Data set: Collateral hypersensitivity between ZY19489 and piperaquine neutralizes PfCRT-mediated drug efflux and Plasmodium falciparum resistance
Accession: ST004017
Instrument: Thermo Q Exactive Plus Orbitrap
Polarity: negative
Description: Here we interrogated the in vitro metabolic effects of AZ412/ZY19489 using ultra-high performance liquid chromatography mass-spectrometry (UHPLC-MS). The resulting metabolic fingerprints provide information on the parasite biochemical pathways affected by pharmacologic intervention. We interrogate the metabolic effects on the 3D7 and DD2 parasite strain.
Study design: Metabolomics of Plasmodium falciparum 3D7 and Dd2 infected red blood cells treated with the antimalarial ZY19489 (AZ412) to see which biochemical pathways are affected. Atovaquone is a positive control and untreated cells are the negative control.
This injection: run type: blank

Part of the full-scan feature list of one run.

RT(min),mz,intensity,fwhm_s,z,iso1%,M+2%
20.37,348.196,8.1e4,5,-,-,-
20.37,442.338,7.4e4,10,-,-,-
20.37,410.377,7.2e4,5,-,-,-
20.37,300.239,7.1e4,16,-,-,-
20.37,379.293,6.6e4,5,-,-,-
20.37,528.352,5.8e4,4,-,-,-
20.37,371.249,5.6e4,6,-,-,-
20.37,346.204,5.2e4,7,-,-,-
20.37,472.413,5.2e4,5,-,-,-
20.38,375.237,2.5e5,5,-,-,-
20.38,416.278,2.3e5,6,-,-,-
20.38,485.234,1.5e5,6,-,-,-
20.38,461.304,1.5e5,10,-,-,-
20.38,424.272,1.5e5,15,-,-,-
20.38,341.282,1.4e5,10,-,-,-
20.38,347.272,1.2e5,7,-,-,-
20.38,529.349,1.2e5,6,-,-,-
20.38,624.498,1.0e5,4,-,-,-
20.38,418.293,9.8e4,7,-,-,-
20.38,396.325,8.4e4,5,-,-,-
20.38,410.293,8.3e4,34,-,-,-
20.38,381.241,7.8e4,6,-,-,-
20.38,382.281,7.0e4,6,-,-,-
20.38,395.366,6.6e4,8,-,-,-
20.38,374.236,5.3e4,5,-,-,-
20.38,403.308,5.1e4,7,-,-,-
20.38,443.387,2.3e5,6,1,29,-
20.38,305.177,1.8e5,5,-,-,-
20.38,444.310,1.3e5,9,-,-,-
20.38,420.266,9.9e4,9,-,-,-
20.38,277.182,9.4e4,9,-,-,-
20.38,580.435,8.2e4,7,-,-,-
20.38,467.387,6.9e4,21,-,-,-
20.38,505.330,6.6e4,55,-,-,-
20.38,348.256,6.1e4,6,-,-,-
20.38,472.385,4.9e4,6,-,-,-
20.39,384.233,1.1e5,6,-,-,-
20.39,331.240,6.7e4,16,-,-,-
20.40,619.438,9.1e4,3,-,-,-
20.40,397.280,7.3e4,23,-,-,-
20.40,422.312,7.2e4,26,-,-,-
20.40,359.293,5.6e4,12,-,-,-
20.41,398.256,1.9e5,10,-,-,-
20.41,307.160,1.7e5,5,-,-,-
20.41,385.345,1.7e5,14,-,-,-
20.41,417.291,8.7e4,10,-,-,-
20.41,387.324,6.2e4,15,-,-,-
20.41,544.471,6.0e4,5,-,-,-
20.41,436.320,5.5e4,21,-,-,-
20.41,384.288,4.9e4,3,-,-,-
20.42,568.508,4.4e5,10,1,34,-
20.42,526.461,3.2e5,16,1,33,-
20.42,389.292,2.1e5,9,1,28,-
20.42,416.303,1.7e5,6,-,-,-
20.42,398.276,1.0e5,6,-,-,-
20.42,410.304,1.0e5,13,-,-,-
20.42,424.392,9.3e4,9,-,-,-
20.42,457.292,8.1e4,4,-,-,-
20.42,413.376,7.6e4,8,-,-,-
20.42,486.429,7.2e4,4,-,-,-
20.42,630.526,5.7e4,6,-,-,-
20.42,304.193,5.6e4,5,-,-,-
20.42,295.204,5.3e4,5,-,-,-
20.43,346.261,4.1e5,6,1,22,-
20.43,262.182,4.0e5,5,1,20,-
20.43,457.330,3.1e5,5,1,28,-
20.43,318.185,2.4e5,6,-,-,-
20.43,336.304,1.4e5,6,-,-,-
20.43,370.273,1.3e5,5,-,-,-
20.43,491.361,1.1e5,20,-,-,-
20.43,320.183,8.5e4,4,-,-,-
20.43,400.272,8.2e4,56,-,-,-
20.43,428.267,6.3e4,5,-,-,-
20.43,399.361,5.5e4,5,-,-,-
20.43,452.304,5.4e4,4,-,-,-
20.43,498.357,5.1e4,4,-,-,-
20.43,466.319,4.9e4,9,-,-,-
20.43,373.235,4.8e4,4,-,-,-
20.44,320.225,3.4e5,13,1,21,-
20.44,392.246,3.1e5,5,1,26,-
20.44,466.367,2.8e5,5,1,30,-
20.44,333.233,2.8e5,5,-,-,-
20.44,417.299,1.1e5,13,-,-,-
20.44,335.230,8.7e4,5,-,-,-
20.44,394.334,7.0e4,8,-,-,-
20.44,460.291,6.4e4,3,-,-,-
20.44,368.201,5.3e4,5,-,-,-
20.44,386.312,5.0e4,5,-,-,-
20.45,479.315,4.5e5,6,1,28,-
20.45,411.324,1.7e5,21,-,-,-
20.45,408.260,1.3e5,5,-,-,-
20.45,297.256,1.0e5,5,-,-,-
20.45,407.264,6.9e4,3,-,-,-
20.45,279.245,6.0e4,3,-,-,-
20.46,441.291,1.2e5,9,-,-,-
20.46,315.255,9.2e4,3,-,-,-
20.46,364.262,8.0e4,5,-,-,-
20.46,454.356,7.7e4,12,-,-,-
20.46,386.276,7.5e4,6,-,-,-
20.46,482.314,6.2e4,5,-,-,-
20.46,400.285,5.0e4,9,-,-,-
20.46,271.193,4.8e4,3,-,-,-
20.47,420.278,1.2e5,64,-,-,-
20.47,376.270,6.4e4,4,-,-,-
20.47,422.341,5.6e4,12,-,-,-
20.48,465.299,3.9e5,6,1,27,-
20.48,508.414,8.6e4,6,-,-,-
20.49,437.340,2.9e5,12,1,32,-
20.49,298.240,2.1e5,8,-,-,-
20.49,441.254,8.9e4,6,-,-,-
20.49,410.377,7.2e4,4,-,-,-
20.49,381.314,6.4e4,7,-,-,-
20.49,257.213,6.2e4,3,-,-,-
20.50,335.212,3.5e5,9,1,17,31
20.50,405.315,3.0e5,6,1,19,-
20.50,554.529,2.5e5,6,1,36,-
20.50,554.492,1.5e5,21,-,-,-
20.50,384.277,1.5e5,32,-,-,-
20.50,414.335,1.1e5,6,-,-,-
20.50,333.228,1.0e5,8,-,-,-
20.50,426.244,6.3e4,5,-,-,-
20.50,420.325,5.9e4,33,-,-,-
20.50,463.330,5.7e4,6,-,-,-
20.50,345.277,5.1e4,6,-,-,-
20.50,616.546,5.0e4,3,-,-,-
20.51,440.259,3.1e5,5,1,24,32
20.51,374.235,1.4e5,5,-,-,-
20.51,449.341,1.1e5,21,-,-,-
20.51,323.272,1.0e5,13,-,-,-
20.51,410.366,8.8e4,10,-,-,-
20.51,379.275,7.7e4,4,-,-,-
20.51,321.220,5.8e4,4,-,-,-
20.51,479.376,5.1e4,8,-,-,-
20.52,404.282,3.6e5,5,1,25,-
20.52,441.372,2.0e5,8,1,30,-
20.52,494.398,1.5e5,9,-,-,-
20.52,404.223,8.0e4,5,-,-,-
20.53,254.250,2.4e5,5,-,-,-
20.53,463.303,2.3e5,5,-,-,-
20.53,452.388,2.3e5,10,1,35,-
20.53,362.235,1.6e5,8,-,-,-
20.53,462.306,1.2e5,5,-,-,-
20.53,372.277,1.2e5,16,-,-,-
20.53,254.177,1.0e5,5,-,-,-
20.53,393.255,9.3e4,7,-,-,-
20.53,531.365,6.5e4,5,-,-,-
20.54,419.294,4.6e5,8,-,-,-
20.54,368.246,4.1e5,6,1,21,-
20.54,423.288,2.5e5,15,1,29,-
20.54,378.230,2.0e5,7,-,-,-
20.54,250.182,1.7e5,13,-,-,-
20.54,316.170,1.7e5,5,-,-,-
20.54,409.345,1.6e5,11,-,-,-
20.54,537.393,1.4e5,6,-,-,-
20.54,375.280,1.1e5,12,-,-,-
20.54,483.382,7.0e4,11,-,-,-
20.54,436.292,7.0e4,13,-,-,-
20.54,442.294,6.7e4,8,-,-,-
20.54,391.262,5.8e4,26,-,-,-
20.54,295.204,5.5e4,5,-,-,-
20.54,428.267,5.4e4,8,-,-,-
20.54,561.393,5.2e4,2,-,-,-
20.54,391.298,5.2e4,18,-,-,-
20.54,485.398,5.2e4,10,-,-,-
20.54,318.209,5.1e4,12,-,-,-
20.54,445.286,5.0e4,8,-,-,-
20.54,318.167,4.8e4,2,-,-,-
20.54,418.299,4.8e4,3,-,-,-
20.55,313.182,3.5e5,5,1,21,-
20.55,407.293,2.9e5,12,1,24,-
20.55,326.199,2.2e5,5,-,-,-
20.55,467.314,1.5e5,47,-,-,-
20.55,493.330,1.3e5,22,-,-,-
20.55,475.320,1.1e5,30,-,-,-
20.55,322.204,8.6e4,7,-,-,-
20.55,362.272,7.3e4,4,-,-,-
20.55,469.286,6.7e4,8,-,-,-
20.55,555.496,5.2e4,11,-,-,-
20.55,295.240,5.1e4,5,-,-,-
20.55,540.404,5.1e4,11,-,-,-
20.55,410.312,4.8e4,9,-,-,-
20.56,437.377,9.5e4,6,-,-,-
20.56,433.347,5.9e4,4,-,-,-
20.56,348.267,5.0e4,17,-,-,-
20.56,394.281,4.9e4,6,-,-,-
20.57,446.276,3.3e5,5,1,21,-
20.57,415.356,3.2e5,6,1,27,-
20.57,433.309,2.4e5,6,1,27,-
20.57,373.264,2.2e5,6,-,-,-
20.57,445.279,1.5e5,5,-,-,-
20.57,375.261,6.7e4,11,-,-,-
20.57,372.333,5.7e4,4,-,-,-
20.57,402.268,5.6e4,3,-,-,-
20.57,352.324,5.3e4,2,-,-,-
20.58,401.260,2.3e5,11,-,-,-
20.58,305.177,1.5e5,5,-,-,-
20.58,372.241,1.3e5,6,-,-,-
20.58,339.303,7.9e4,24,-,-,-
20.58,403.256,7.8e4,10,-,-,-
20.58,486.393,7.8e4,5,-,-,-
